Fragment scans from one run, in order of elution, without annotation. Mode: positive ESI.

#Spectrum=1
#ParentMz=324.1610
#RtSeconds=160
m/z (Th), Relative intensity
272.1352, 10000
213.1197, 3247
200.1466, 2469
273.1403, 1732
112.0878, 1436
110.0697, 1267
86.0935, 1171
255.1431, 1147
213.0864, 938
162.0521, 914
187.1082, 906
212.0986, 874
164.0715, 858
120.0774, 826
184.1271, 794
119.0617, 698
122.0605, 698
278.1079, 674
//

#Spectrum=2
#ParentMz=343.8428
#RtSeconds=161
m/z (Th), Relative intensity
110.0698, 10000
244.1652, 2773
129.0996, 2124
147.1118, 1874
84.0791, 1865
217.1320, 1783
341.1805, 1606
266.1592, 1484
120.0782, 1130
130.0848, 840
240.1330, 822
155.0898, 743
226.1539, 728
248.1513, 714
249.1348, 612
268.1247, 580
231.1213, 569
181.0957, 531
//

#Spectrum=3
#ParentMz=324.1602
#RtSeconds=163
m/z (Th), Relative intensity
272.1333, 10000
213.0868, 2251
200.1492, 2109
120.0781, 1151
273.1365, 1098
183.1459, 1055
255.1086, 892
213.1230, 823
195.0737, 690
199.0694, 667
183.1208, 654
271.1465, 648
110.0686, 641
229.1521, 622
182.0423, 596
254.1243, 472
244.1364, 435
227.1104, 429
//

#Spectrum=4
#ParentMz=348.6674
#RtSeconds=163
m/z (Th), Relative intensity
110.0698, 10000
253.0914, 4395
340.1252, 4343
207.0887, 3982
147.0749, 3628
322.1111, 2771
244.1249, 2366
130.0477, 2236
136.0743, 2037
227.0979, 2020
304.1080, 1564
181.1032, 1552
155.0926, 1495
84.0427, 1224
235.0777, 974
84.0792, 887
115.0831, 810
111.0703, 784
//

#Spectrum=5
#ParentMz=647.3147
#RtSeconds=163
m/z (Th), Relative intensity
647.3159, 10000
583.3184, 6616
566.2910, 2152
584.3241, 1857
556.2934, 1844
244.1370, 1453
229.1517, 1212
260.1253, 1115
420.1714, 1019
171.0754, 958
470.2422, 958
419.1563, 778
129.1054, 765
630.2924, 765
217.0824, 717
632.3117, 687
585.3209, 675
127.0888, 651
//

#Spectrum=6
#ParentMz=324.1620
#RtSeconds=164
m/z (Th), Relative intensity
272.1330, 10000
213.0819, 1450
200.1495, 1158
273.1342, 1018
231.1225, 895
227.1122, 798
120.0777, 748
229.1533, 734
245.1445, 688
183.1473, 651
110.0726, 593
255.1086, 588
112.0851, 555
183.1224, 542
213.1231, 516
212.0999, 491
271.1503, 467
214.0877, 451
//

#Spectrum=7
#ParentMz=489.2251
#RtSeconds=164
m/z (Th), Relative intensity
318.1284, 10000
203.1007, 7661
231.0957, 2412
245.0746, 2396
171.0742, 2313
262.1374, 2129
185.0895, 1925
373.1703, 1881
205.0790, 1838
229.1529, 1752
319.1348, 1591
390.1988, 1575
143.1120, 1355
189.0829, 1296
140.0685, 1158
372.1956, 1158
213.0834, 1155
217.0773, 1029
//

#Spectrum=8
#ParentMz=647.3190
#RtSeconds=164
m/z (Th), Relative intensity
583.3204, 10000
647.3155, 8940
584.3209, 3176
566.2942, 1609
556.3085, 1505
272.1358, 1481
255.1139, 1306
470.2443, 1226
327.1964, 1210
244.1328, 1146
227.1141, 1115
201.1225, 1043
158.0650, 916
186.0809, 852
470.2040, 852
191.0883, 796
471.2426, 772
318.1454, 756
//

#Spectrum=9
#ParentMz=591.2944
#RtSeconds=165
m/z (Th), Relative intensity
332.1469, 10000
591.2967, 3684
223.1545, 2054
185.0909, 1965
333.1507, 1743
251.1491, 1245
235.0941, 1156
110.0723, 1031
379.2096, 792
314.1332, 701
371.1534, 610
334.1528, 544
187.1109, 537
361.2056, 462
424.7176, 453
474.2560, 434
148.0617, 418
201.1259, 414
//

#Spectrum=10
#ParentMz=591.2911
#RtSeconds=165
m/z (Th), Relative intensity
332.1454, 10000
591.2951, 3232
185.0920, 1926
223.1529, 1848
251.1500, 1720
333.1493, 1403
235.0915, 1304
110.0702, 809
424.7164, 597
431.2134, 487
314.1302, 458
474.7566, 408
361.1976, 382
224.1602, 381
334.1488, 370
148.0602, 327
157.0966, 315
507.3069, 314
//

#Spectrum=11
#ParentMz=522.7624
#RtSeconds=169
m/z (Th), Relative intensity
332.1423, 10000
235.0894, 2954
148.0575, 2289
185.0902, 2223
242.1467, 2045
86.0930, 1847
333.1480, 1616
472.2402, 1531
131.1156, 1149
314.1335, 977
157.0935, 924
240.1303, 886
217.0784, 772
522.7659, 732
245.0705, 682
296.1216, 662
373.1729, 630
225.1217, 624
//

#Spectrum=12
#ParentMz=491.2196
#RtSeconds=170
m/z (Th), Relative intensity
229.1530, 10000
182.0435, 3574
127.0848, 2988
175.0878, 2406
129.0989, 2329
171.0748, 1559
263.0679, 1350
203.0823, 1178
422.2024, 1105
230.1525, 886
246.0426, 638
205.0846, 616
245.0763, 604
294.1131, 579
156.0780, 555
104.0501, 535
277.0877, 506
276.0971, 501
//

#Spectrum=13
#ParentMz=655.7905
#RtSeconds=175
m/z (Th), Relative intensity
229.1522, 10000
203.0835, 2498
175.0867, 2457
414.1927, 1066
148.0596, 960
219.0939, 948
127.0845, 858
357.1758, 818
244.1221, 760
485.2339, 606
261.0869, 553
286.1323, 508
256.0905, 504
117.0630, 500
639.3057, 500
171.0698, 492
260.1213, 492
335.1383, 488
//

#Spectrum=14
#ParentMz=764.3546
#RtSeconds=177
m/z (Th), Relative intensity
260.1183, 10000
764.3512, 3386
261.1270, 966
171.0737, 826
300.1129, 641
278.1059, 628
506.2227, 622
169.1348, 589
242.1124, 549
729.3410, 529
237.0952, 516
746.3492, 516
244.1218, 503
154.0491, 496
262.1183, 496
304.1310, 496
189.0873, 490
701.8804, 483
//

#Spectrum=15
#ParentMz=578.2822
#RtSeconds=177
m/z (Th), Relative intensity
229.1520, 10000
268.1302, 4246
312.1887, 3472
155.0798, 2783
116.0670, 2349
332.1243, 2009
301.0684, 1943
181.0930, 1868
217.0966, 1868
213.0860, 1858
376.1832, 1736
185.0906, 1680
267.1333, 1670
358.1780, 1622
259.0582, 1538
239.1131, 1481
284.1279, 1453
217.1342, 1415
//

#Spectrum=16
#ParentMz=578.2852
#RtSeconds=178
m/z (Th), Relative intensity
229.1531, 10000
312.1926, 2830
181.0940, 2158
203.1006, 2091
332.1246, 2085
185.0889, 1862
267.1319, 1656
514.2794, 1538
155.0793, 1464
350.1301, 1445
268.1300, 1228
130.0504, 1129
245.0927, 1129
167.0792, 1123
129.0995, 1104
127.0822, 1092
302.1328, 1042
136.0748, 1036
//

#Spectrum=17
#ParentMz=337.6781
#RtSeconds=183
m/z (Th), Relative intensity
244.1278, 10000
233.1295, 8159
147.0732, 5986
130.0474, 5830
143.1152, 4915
187.1413, 4719
136.0728, 4321
227.1004, 3013
129.1023, 2539
120.0811, 2317
84.0424, 2292
171.1094, 2190
110.0711, 2123
245.1325, 1707
261.1243, 1672
234.1352, 1350
142.1219, 1231
116.0713, 1205
//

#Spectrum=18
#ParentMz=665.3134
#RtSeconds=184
m/z (Th), Relative intensity
203.1000, 10000
300.1529, 6250
229.1167, 5459
136.0703, 1840
286.1393, 984
302.1497, 927
173.0861, 898
244.1297, 855
435.2236, 797
217.1207, 790
159.0681, 747
106.0472, 718
110.0670, 718
183.1437, 711
173.1247, 682
201.1233, 682
233.1389, 675
215.1355, 668
//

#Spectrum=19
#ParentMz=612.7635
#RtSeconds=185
m/z (Th), Relative intensity
442.2254, 10000
443.2287, 3015
272.1525, 1812
367.1867, 1582
278.1138, 1357
245.0741, 1296
129.0984, 1285
229.1508, 1240
406.2205, 1102
217.1167, 1097
133.0575, 1015
244.0942, 1000
150.0566, 995
86.0954, 898
315.1222, 887
407.2221, 887
215.1335, 816
183.0763, 796
//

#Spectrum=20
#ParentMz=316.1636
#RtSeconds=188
m/z (Th), Relative intensity
272.1320, 10000
200.1459, 2228
273.1362, 1866
213.0849, 1840
183.1202, 1400
255.1068, 1219
112.0871, 1138
104.0524, 926
227.1126, 909
229.1510, 814
195.0749, 779
141.0987, 589
140.0830, 572
201.1520, 483
120.0739, 477
97.0773, 400
186.1262, 391
185.0899, 374
//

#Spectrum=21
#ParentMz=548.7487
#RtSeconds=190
m/z (Th), Relative intensity
229.1483, 10000
376.1790, 2615
261.1189, 2246
263.1283, 2238
244.1288, 1993
173.1263, 1836
201.1199, 1573
102.0494, 1530
262.1217, 1355
228.1332, 1320
243.1048, 1267
302.1154, 1250
120.0822, 1189
233.1215, 1171
331.1616, 1154
195.0759, 1110
510.2170, 1110
147.0748, 1093
//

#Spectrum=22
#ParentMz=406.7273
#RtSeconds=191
m/z (Th), Relative intensity
217.1174, 10000
186.0834, 8086
203.1188, 6553
211.1405, 6338
183.1479, 5322
285.1534, 4563
312.1917, 4524
155.1160, 4478
158.0921, 4236
129.1001, 3276
199.1048, 2247
175.1038, 2200
197.1283, 2123
226.1182, 2085
215.1409, 1931
201.1221, 1882
102.0510, 1815
136.0723, 1777
//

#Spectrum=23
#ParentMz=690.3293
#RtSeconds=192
m/z (Th), Relative intensity
217.0791, 10000
229.1139, 3767
316.1493, 3010
230.1111, 2847
294.1451, 2142
187.1070, 2063
445.1984, 1979
246.1433, 1954
344.1455, 1663
171.0763, 1444
244.0916, 1311
240.1314, 1299
560.2304, 1262
375.1815, 1183
559.2350, 1147
216.0997, 1062
226.0780, 1031
343.1505, 1025
//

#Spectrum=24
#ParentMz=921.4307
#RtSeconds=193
m/z (Th), Relative intensity
331.1606, 10000
921.4370, 5562
591.2780, 5488
428.2115, 3748
411.1874, 2529
574.2600, 2529
494.2196, 2207
332.1623, 1902
429.2205, 1428
547.2570, 1421
478.1831, 1405
242.1475, 1340
383.1990, 1276
592.2730, 1268
563.2601, 1204
266.1249, 1043
226.1228, 1003
340.1330, 923
//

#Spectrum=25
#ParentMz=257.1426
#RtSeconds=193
m/z (Th), Relative intensity
110.0705, 10000
120.0779, 2532
103.0525, 1841
111.0740, 1204
235.1208, 1141
86.0903, 1123
178.1354, 1067
190.1422, 1017
93.0455, 955
166.0653, 942
116.0695, 749
121.0820, 699
83.0573, 680
119.0650, 599
134.0749, 599
188.1402, 580
138.0611, 574
167.1210, 543
//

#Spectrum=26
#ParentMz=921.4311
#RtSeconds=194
m/z (Th), Relative intensity
331.1600, 10000
921.4327, 4001
591.2747, 3230
332.1560, 2729
494.2184, 2266
129.1007, 1815
428.2120, 1737
357.1744, 1532
300.1411, 1479
479.1685, 1479
841.7245, 1442
136.0738, 1390
563.3025, 1351
563.2706, 1287
495.2101, 1261
399.2115, 1158
235.0963, 1146
674.2784, 1146
//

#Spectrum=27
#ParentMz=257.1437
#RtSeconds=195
m/z (Th), Relative intensity
110.0674, 10000
120.0764, 1803
235.1179, 1124
86.0913, 999
166.0572, 811
83.0559, 794
178.1368, 787
93.0401, 784
188.1342, 669
245.1191, 555
82.0510, 527
218.1344, 492
122.0662, 458
121.0404, 430
199.1114, 347
111.0690, 333
177.0952, 326
190.1327, 309
//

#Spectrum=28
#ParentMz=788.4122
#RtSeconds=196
m/z (Th), Relative intensity
788.4185, 10000
187.1030, 1329
230.1047, 1321
522.2331, 1105
313.1702, 1068
173.0959, 1030
772.4227, 1030
457.2781, 1002
142.0488, 992
203.1096, 992
511.2068, 945
417.2337, 936
204.0874, 917
357.1518, 899
783.7144, 899
211.1438, 880
751.7750, 871
492.7216, 861
//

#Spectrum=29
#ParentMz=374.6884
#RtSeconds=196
m/z (Th), Relative intensity
244.1651, 10000
167.0809, 9990
185.0895, 5708
147.1124, 2551
217.1321, 2542
245.1690, 1582
214.1566, 1455
233.0929, 1181
129.1057, 1144
226.1592, 1144
197.1259, 1123
245.1255, 1012
122.0581, 954
215.1411, 901
84.0776, 886
136.0754, 864
130.0847, 849
120.0776, 791
//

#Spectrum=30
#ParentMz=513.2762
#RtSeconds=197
m/z (Th), Relative intensity
229.1538, 10000
285.1591, 3291
213.1194, 2974
175.1064, 2803
186.0890, 2683
129.1030, 2490
251.1502, 1638
185.1599, 1549
110.0704, 1349
136.0745, 1201
244.1660, 1164
186.1233, 1119
120.0802, 1075
167.0799, 1075
181.0977, 1075
230.1618, 1008
366.1577, 1001
214.1231, 978
//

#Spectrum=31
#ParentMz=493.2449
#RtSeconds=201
m/z (Th), Relative intensity
263.1371, 10000
201.1208, 2496
264.1386, 2097
219.1312, 1396
324.1520, 1393
437.2336, 997
189.0861, 948
229.1150, 890
199.0715, 887
171.0759, 768
296.1233, 688
217.0811, 600
279.1301, 594
227.1003, 575
203.1014, 537
409.2490, 518
376.1987, 494
216.0960, 489
//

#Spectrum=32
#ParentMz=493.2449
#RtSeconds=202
m/z (Th), Relative intensity
263.1364, 10000
264.1396, 1964
279.1299, 1147
201.1209, 1078
229.1159, 781
219.1310, 648
203.1006, 541
217.0840, 479
229.1563, 425
324.1537, 417
189.0867, 409
102.0548, 404
136.0739, 401
166.0884, 358
171.0736, 336
199.0708, 329
116.0705, 303
265.1451, 284
//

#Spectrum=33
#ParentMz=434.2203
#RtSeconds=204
m/z (Th), Relative intensity
263.1354, 10000
110.0694, 2228
129.1012, 1584
264.1374, 1132
355.1593, 894
434.2170, 728
244.1252, 680
169.1308, 621
229.1484, 588
351.2500, 566
155.0789, 555
84.0820, 540
207.1504, 537
213.0854, 533
197.1652, 496
251.1492, 496
93.0485, 452
372.1849, 449
//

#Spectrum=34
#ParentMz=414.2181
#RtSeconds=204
m/z (Th), Relative intensity
120.0788, 10000
263.1373, 4258
244.1277, 4004
129.1007, 3411
226.1206, 1920
116.0654, 1365
217.0786, 1339
267.1494, 1117
127.0871, 1104
198.1250, 1104
155.0824, 1084
357.2118, 921
136.0757, 914
181.0602, 875
215.1397, 869
337.1474, 725
188.0728, 718
212.1066, 718
//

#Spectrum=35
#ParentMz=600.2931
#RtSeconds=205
m/z (Th), Relative intensity
244.1257, 10000
243.1086, 7314
358.1361, 4832
244.0915, 4172
243.1357, 3652
132.0764, 3542
471.2298, 2915
356.2205, 2412
226.0790, 2051
314.1696, 1846
567.3007, 1635
245.1312, 1587
519.2997, 1532
227.0954, 1477
120.0816, 1454
215.1373, 1454
198.0894, 1438
211.1435, 1296
//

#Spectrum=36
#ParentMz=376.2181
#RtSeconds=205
m/z (Th), Relative intensity
120.0786, 10000
110.0676, 1654
116.0668, 1263
215.1406, 636
84.0425, 577
129.0979, 573
197.1337, 555
102.0527, 551
121.0860, 534
233.1577, 534
181.0914, 496
86.0956, 475
183.1156, 445
96.0828, 403
133.0976, 373
101.0694, 365
178.1168, 360
256.1588, 348
//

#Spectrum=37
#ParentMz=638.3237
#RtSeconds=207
m/z (Th), Relative intensity
244.1248, 10000
215.1342, 1799
413.2335, 1748
147.0731, 1313
245.1202, 1158
120.0767, 1061
201.1197, 1061
278.1483, 1036
129.1001, 932
267.1363, 912
200.1333, 874
414.2361, 867
359.2115, 803
226.1156, 718
342.2333, 718
297.1622, 693
371.1693, 679
189.0809, 673
//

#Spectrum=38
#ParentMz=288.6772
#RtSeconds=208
m/z (Th), Relative intensity
110.0698, 10000
178.1315, 8096
223.1537, 7915
251.1476, 2415
116.0721, 1421
224.1570, 1298
193.1322, 1165
95.0592, 757
176.1243, 757
86.0915, 739
201.0285, 720
201.1217, 720
182.1280, 644
195.0792, 616
271.0169, 616
148.9949, 606
121.0834, 597
167.1587, 597
//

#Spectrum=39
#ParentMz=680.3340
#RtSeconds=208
m/z (Th), Relative intensity
230.1122, 10000
189.1226, 2394
356.2131, 2246
455.2820, 2170
243.1330, 1344
329.1779, 1340
677.3665, 998
290.1109, 970
678.3501, 922
318.1628, 858
345.1401, 751
201.1216, 714
244.1254, 693
86.0932, 679
370.2009, 679
439.1643, 641
242.1434, 617
217.1186, 576
//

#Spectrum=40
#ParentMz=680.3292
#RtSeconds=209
m/z (Th), Relative intensity
230.1120, 10000
189.1217, 5112
455.2818, 3018
356.2175, 2010
215.1389, 1560
290.1115, 1318
329.1759, 1288
345.1336, 1199
198.0838, 1097
229.1164, 1072
244.1289, 1046
300.1525, 977
242.1453, 970
447.2284, 900
629.3416, 900
678.3649, 894
129.0973, 875
243.1406, 799
//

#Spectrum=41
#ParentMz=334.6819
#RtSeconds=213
m/z (Th), Relative intensity
201.1224, 10000
229.1519, 4358
167.0788, 3694
184.1046, 3120
212.1030, 2979
156.0995, 2576
195.0741, 1945
309.1434, 1442
141.1002, 1177
125.0687, 959
86.0933, 898
264.1340, 854
183.1467, 759
202.1227, 729
183.1128, 669
239.1358, 648
185.1076, 583
98.0192, 513
//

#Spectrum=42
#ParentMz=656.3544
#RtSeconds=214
m/z (Th), Relative intensity
427.2546, 10000
136.0767, 5273
181.0929, 3684
292.1286, 3257
243.1689, 2864
421.1764, 2468
428.2560, 2175
582.3398, 1851
245.1097, 1674
217.1153, 1119
244.1295, 1075
247.1053, 1043
422.1797, 929
173.0925, 903
525.3181, 891
293.1306, 865
230.1144, 853
275.1014, 814
//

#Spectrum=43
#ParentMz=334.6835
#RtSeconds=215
m/z (Th), Relative intensity
201.1205, 10000
212.1003, 3889
229.1517, 3442
167.0788, 2927
156.0988, 2045
184.1033, 1744
309.1447, 1515
195.0741, 1287
202.1269, 938
141.0974, 907
86.0934, 617
239.1394, 581
183.1481, 567
125.0683, 506
213.1021, 456
230.1483, 403
229.1198, 402
292.1190, 366
//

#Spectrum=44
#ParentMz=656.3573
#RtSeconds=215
m/z (Th), Relative intensity
427.2515, 10000
243.1677, 5229
292.1220, 3770
136.0746, 2649
421.1682, 2373
582.3330, 2330
245.1194, 2126
428.2555, 1498
183.1419, 1085
229.1499, 1049
286.1374, 1000
489.2267, 1000
120.0773, 929
258.1010, 911
629.2349, 857
654.3770, 785
173.0858, 749
446.2763, 713
//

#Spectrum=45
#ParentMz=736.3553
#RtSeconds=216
m/z (Th), Relative intensity
263.1374, 10000
736.3586, 7021
231.0950, 1367
400.1982, 1357
264.1410, 1159
203.0986, 1111
475.1636, 1003
346.1232, 734
344.1745, 678
244.1312, 628
205.1138, 457
457.1586, 450
389.2177, 429
245.0696, 427
341.1803, 394
147.0758, 383
323.1668, 364
641.3690, 353
//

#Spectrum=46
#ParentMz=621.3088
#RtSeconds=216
m/z (Th), Relative intensity
263.1377, 10000
621.3123, 4097
245.0762, 4062
217.0804, 2546
400.1948, 1545
264.1393, 1470
229.1584, 1158
358.1558, 1129
215.1369, 901
120.0761, 745
486.2146, 674
490.7511, 665
110.0680, 661
102.0514, 632
130.0463, 569
246.0738, 564
243.1366, 556
357.1740, 543
//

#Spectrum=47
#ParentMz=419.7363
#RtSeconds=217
m/z (Th), Relative intensity
215.1370, 10000
197.1247, 6699
169.1320, 5327
258.1064, 4810
240.0929, 3923
367.2328, 3503
355.1663, 2002
216.1392, 1776
167.0825, 1614
272.1531, 1493
310.2097, 1493
230.1099, 1469
155.0775, 1388
198.1315, 1348
212.1018, 1194
195.0718, 1170
254.1484, 1154
183.1451, 1130
//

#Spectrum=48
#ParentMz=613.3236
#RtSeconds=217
m/z (Th), Relative intensity
217.1169, 10000
185.1612, 2856
86.0934, 2089
205.0983, 1387
214.1523, 1354
326.1679, 1296
318.1684, 1281
230.1204, 1198
229.1629, 1107
497.2814, 1082
166.0857, 1074
173.1291, 1074
218.1188, 1065
186.1684, 1032
115.0929, 983
484.2822, 933
148.0581, 900
215.1331, 884
//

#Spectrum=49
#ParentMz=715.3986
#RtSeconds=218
m/z (Th), Relative intensity
471.2228, 10000
228.1334, 7393
584.3021, 6987
357.1730, 5181
244.0904, 5029
715.4013, 3914
358.1328, 3489
539.2863, 3467
200.1389, 3247
454.2002, 3127
556.3182, 2930
585.3018, 2666
245.1855, 2379
426.1951, 2356
567.2919, 2341
472.2234, 2311
567.2613, 2069
470.2623, 2031
//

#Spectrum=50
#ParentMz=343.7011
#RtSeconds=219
m/z (Th), Relative intensity
214.1286, 10000
229.1533, 9517
197.1006, 7026
186.1325, 4392
112.0824, 4319
169.1075, 3894
155.0829, 3806
157.1064, 3191
311.1876, 2942
217.1337, 2795
224.1558, 2137
140.0783, 1888
215.1238, 1830
183.1481, 1815
274.1456, 1786
110.0680, 1552
231.1594, 1434
155.1332, 1302
//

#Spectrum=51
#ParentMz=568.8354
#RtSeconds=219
m/z (Th), Relative intensity
230.1111, 10000
231.1108, 1504
339.2061, 963
213.0824, 722
468.2381, 517
229.1552, 479
338.1298, 464
329.1751, 455
215.1362, 406
263.1337, 384
136.0683, 382
226.1201, 347
332.1639, 329
244.1253, 305
110.0706, 302
286.1696, 274
197.1285, 260
129.1004, 254
//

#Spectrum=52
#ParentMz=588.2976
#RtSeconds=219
m/z (Th), Relative intensity
263.1377, 10000
311.1411, 2864
187.1072, 2053
283.1428, 1658
136.0813, 1652
279.1343, 1432
264.1424, 1373
209.0907, 1263
129.0995, 1166
229.1563, 1166
169.1284, 1153
170.1371, 1062
159.1039, 1056
302.1783, 939
115.0816, 861
211.1424, 848
244.1331, 842
120.0816, 836
//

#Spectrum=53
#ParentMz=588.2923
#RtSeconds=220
m/z (Th), Relative intensity
263.1360, 10000
264.1375, 1483
279.1298, 1429
283.1434, 1242
311.1360, 922
197.1217, 760
326.1636, 714
229.1549, 662
266.1587, 652
203.0991, 624
110.0679, 580
129.0980, 580
226.1483, 512
209.0904, 509
187.1045, 469
181.0935, 451
229.1122, 432
166.0835, 394
//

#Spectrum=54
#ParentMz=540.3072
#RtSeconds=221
m/z (Th), Relative intensity
215.1367, 10000
200.1395, 7578
216.1411, 1750
228.1318, 1483
183.1110, 1472
201.1384, 1045
308.2007, 961
537.3175, 865
316.1785, 717
211.1378, 671
409.2442, 610
229.1526, 595
330.2022, 519
229.1179, 481
195.1088, 458
183.1473, 450
263.1381, 427
325.1839, 416
//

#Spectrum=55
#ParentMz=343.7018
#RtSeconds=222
m/z (Th), Relative intensity
214.1272, 10000
229.1544, 5815
197.1011, 4519
169.1089, 3403
157.1057, 2744
112.0879, 2520
311.1793, 2209
155.0803, 1954
186.1348, 1930
215.1322, 1245
217.1328, 1069
142.0973, 919
294.1509, 881
140.0820, 798
127.0846, 789
230.1535, 764
183.1442, 748
180.0791, 606
//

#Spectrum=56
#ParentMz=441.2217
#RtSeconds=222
m/z (Th), Relative intensity
136.0723, 10000
263.1335, 6655
110.0692, 5122
226.1524, 4397
229.1560, 4324
120.0787, 3315
266.1582, 3306
379.6821, 3269
183.1439, 2389
395.2027, 2144
254.1474, 2117
217.1294, 2062
347.6833, 1898
417.2111, 1898
181.0920, 1843
389.2171, 1708
371.2118, 1689
211.1405, 1653
//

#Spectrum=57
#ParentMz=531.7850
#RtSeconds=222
m/z (Th), Relative intensity
229.1516, 10000
245.1256, 6616
217.1283, 6152
383.2246, 6152
136.0733, 5523
286.1722, 4280
120.0785, 3596
213.0854, 3411
263.1374, 3320
157.1310, 2994
197.1252, 2958
468.2310, 2808
156.0730, 2240
215.1393, 2158
233.1478, 1937
292.1642, 1892
101.0677, 1868
243.1279, 1788
//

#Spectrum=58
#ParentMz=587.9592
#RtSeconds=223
m/z (Th), Relative intensity
263.1371, 10000
311.1382, 2061
264.1398, 2008
326.1698, 993
136.0741, 934
166.0849, 835
169.1324, 819
283.1413, 740
279.1312, 709
226.1510, 657
197.1262, 604
209.0907, 513
110.0702, 511
266.1612, 460
120.0801, 377
129.0986, 357
378.1949, 349
542.2443, 322
//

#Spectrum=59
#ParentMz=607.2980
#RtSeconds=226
m/z (Th), Relative intensity
263.1379, 10000
403.1311, 6729
185.1642, 4385
148.0580, 4194
555.3185, 3801
603.2162, 3665
214.1512, 3115
129.1039, 3081
243.1313, 3064
292.1779, 2551
264.1380, 2432
486.2934, 2363
391.2268, 2244
468.2494, 2192
339.1988, 2157
181.0961, 2123
475.1661, 2106
136.0777, 2072
//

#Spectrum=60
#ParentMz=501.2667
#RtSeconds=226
m/z (Th), Relative intensity
215.1387, 10000
155.0814, 3701
272.1606, 2430
292.1237, 1851
173.1246, 1406
197.1281, 1174
169.1317, 1130
120.0789, 1107
226.1498, 1005
136.0727, 966
181.0951, 865
310.2109, 715
132.0981, 701
127.0883, 691
205.1163, 652
326.1666, 613
216.1374, 599
284.1516, 599
//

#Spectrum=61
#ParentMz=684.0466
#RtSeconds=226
m/z (Th), Relative intensity
217.1161, 10000
213.1599, 2461
185.1636, 2417
199.1057, 1722
218.1161, 1597
244.1256, 1256
327.2009, 1256
263.1366, 1131
205.1158, 1116
120.0824, 991
235.1076, 961
318.1707, 880
430.2332, 865
264.1342, 858
341.1660, 813
336.1584, 798
513.2395, 776
231.1018, 680
//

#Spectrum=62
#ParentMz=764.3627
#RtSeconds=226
m/z (Th), Relative intensity
415.2320, 10000
416.2367, 3296
211.1443, 2388
245.0890, 2275
183.1509, 2189
358.1815, 2041
102.0582, 1410
350.1362, 1401
231.0992, 1323
332.1501, 1263
244.1289, 1237
447.1945, 1185
395.2231, 1159
101.0700, 1124
242.1496, 1082
259.0769, 1055
157.1354, 1038
212.1435, 978
//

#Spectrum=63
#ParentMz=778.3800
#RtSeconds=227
m/z (Th), Relative intensity
244.1249, 10000
244.0945, 1870
357.1724, 1041
471.2241, 892
519.2892, 825
245.1228, 762
663.3109, 626
213.1590, 608
350.1442, 608
599.2559, 569
647.3365, 557
775.4121, 551
217.1173, 546
718.3277, 512
86.0947, 495
101.0724, 478
778.3732, 478
470.2617, 472
//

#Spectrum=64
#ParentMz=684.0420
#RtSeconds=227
m/z (Th), Relative intensity
217.1169, 10000
213.1586, 1639
185.1631, 1322
318.1623, 893
218.1200, 662
199.1081, 613
86.0963, 505
319.1682, 483
228.1363, 390
454.2623, 358
329.1342, 309
312.1880, 282
181.0959, 280
244.1287, 280
229.1516, 260
327.2025, 233
485.7220, 231
443.2096, 226
//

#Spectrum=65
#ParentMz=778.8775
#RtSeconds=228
m/z (Th), Relative intensity
244.1272, 10000
244.0942, 2306
217.1181, 1237
357.1723, 1207
519.3074, 975
120.0744, 858
554.2978, 706
263.1427, 698
424.2179, 654
520.2804, 654
235.0991, 604
231.1785, 596
650.3493, 596
657.8310, 589
284.1248, 575
458.1850, 553
527.2797, 553
656.3510, 531
//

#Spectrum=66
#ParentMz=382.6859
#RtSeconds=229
m/z (Th), Relative intensity
188.0703, 10000
183.1468, 2620
146.0566, 2108
350.1417, 1737
130.0634, 1519
205.0963, 1464
288.1017, 1191
250.1100, 1027
189.0721, 990
159.0957, 942
268.1298, 899
120.0488, 802
306.1142, 784
229.1498, 759
197.1268, 705
170.0579, 693
132.0785, 674
181.0984, 656
//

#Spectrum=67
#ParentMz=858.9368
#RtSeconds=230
m/z (Th), Relative intensity
647.2476, 10000
858.9258, 6641
648.2498, 3176
391.2312, 2316
435.1670, 1620
277.1010, 1418
746.3172, 1238
649.2573, 1013
475.2192, 1001
500.2019, 820
292.1611, 792
259.0822, 732
348.1363, 703
392.2261, 683
714.3741, 667
786.4002, 659
729.4319, 603
230.1135, 526
//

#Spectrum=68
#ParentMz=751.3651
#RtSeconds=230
m/z (Th), Relative intensity
263.1389, 10000
489.2355, 7920
751.3683, 6519
326.1702, 5269
261.1240, 4363
233.1259, 3425
490.2358, 3347
169.1319, 2998
392.1770, 2571
215.1356, 2047
264.1448, 1913
360.1886, 1703
461.2418, 1639
588.3035, 1575
209.0872, 1486
374.1680, 1473
166.0847, 1384
136.0714, 1224
//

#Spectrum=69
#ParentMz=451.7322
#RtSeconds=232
m/z (Th), Relative intensity
229.1518, 10000
120.0790, 5459
350.1288, 4490
212.1013, 2324
435.2167, 1873
332.1193, 1786
184.1055, 1576
201.1191, 1449
309.1396, 963
417.2052, 950
167.0797, 923
235.1068, 827
103.0538, 766
230.1173, 753
129.1018, 726
230.1537, 726
217.0978, 722
207.1065, 709
//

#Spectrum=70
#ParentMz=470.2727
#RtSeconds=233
m/z (Th), Relative intensity
229.1528, 10000
230.1536, 1131
410.2463, 736
120.0800, 706
127.0850, 608
155.0809, 513
183.1476, 453
342.7048, 333
210.1199, 289
245.1263, 285
467.2709, 281
393.2287, 261
201.1245, 253
349.2405, 233
200.1330, 229
411.2626, 225
312.1543, 219
245.0734, 207
//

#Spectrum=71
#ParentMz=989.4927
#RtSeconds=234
m/z (Th), Relative intensity
440.2492, 10000
989.4986, 3601
441.2526, 2489
229.1542, 1743
550.2484, 997
230.1586, 800
761.3594, 584
442.2545, 532
437.1667, 471
522.2546, 415
553.3278, 409
762.3406, 391
212.1031, 365
647.2964, 303
551.2383, 259
423.2246, 245
261.1288, 215
744.3190, 211
//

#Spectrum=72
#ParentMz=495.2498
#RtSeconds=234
m/z (Th), Relative intensity
207.1107, 10000
229.1511, 8770
212.1014, 2537
235.1059, 2015
437.1648, 1986
230.1567, 1539
208.1135, 1301
187.1056, 1235
120.0769, 866
188.0714, 788
129.1036, 767
184.1070, 759
167.0837, 710
419.1551, 685
316.1508, 677
438.1577, 628
322.1405, 624
115.0886, 607
//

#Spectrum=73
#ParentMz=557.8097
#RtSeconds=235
m/z (Th), Relative intensity
215.1354, 10000
272.1561, 5513
415.2155, 3894
155.0822, 2998
136.0764, 2847
405.2112, 2725
534.2493, 2476
249.1646, 2037
243.1313, 2001
284.1167, 1892
183.1484, 1472
258.1093, 1283
416.2151, 1077
169.1293, 1028
368.2338, 980
244.1219, 949
229.1347, 900
474.2700, 858
//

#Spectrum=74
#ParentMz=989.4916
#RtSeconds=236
m/z (Th), Relative intensity
440.2479, 10000
989.4923, 3438
229.1536, 2544
441.2502, 2485
550.2532, 1161
212.1001, 1121
442.2557, 699
551.2529, 538
761.3492, 517
437.1632, 446
522.2557, 425
423.2292, 342
230.1583, 310
532.2273, 281
762.3418, 271
648.3063, 245
553.3307, 242
971.4817, 242
//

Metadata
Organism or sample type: Mus musculus
MS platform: maXis
Preparation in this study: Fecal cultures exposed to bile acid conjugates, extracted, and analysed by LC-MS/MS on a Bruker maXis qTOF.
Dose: 50 uM
Method: LC-MS maXis
Treatment: Phe-conjugated bile acid
Material: fecal culture
Study: Fecul Cultures with Microbially Conjugated Bile Acids
Accession: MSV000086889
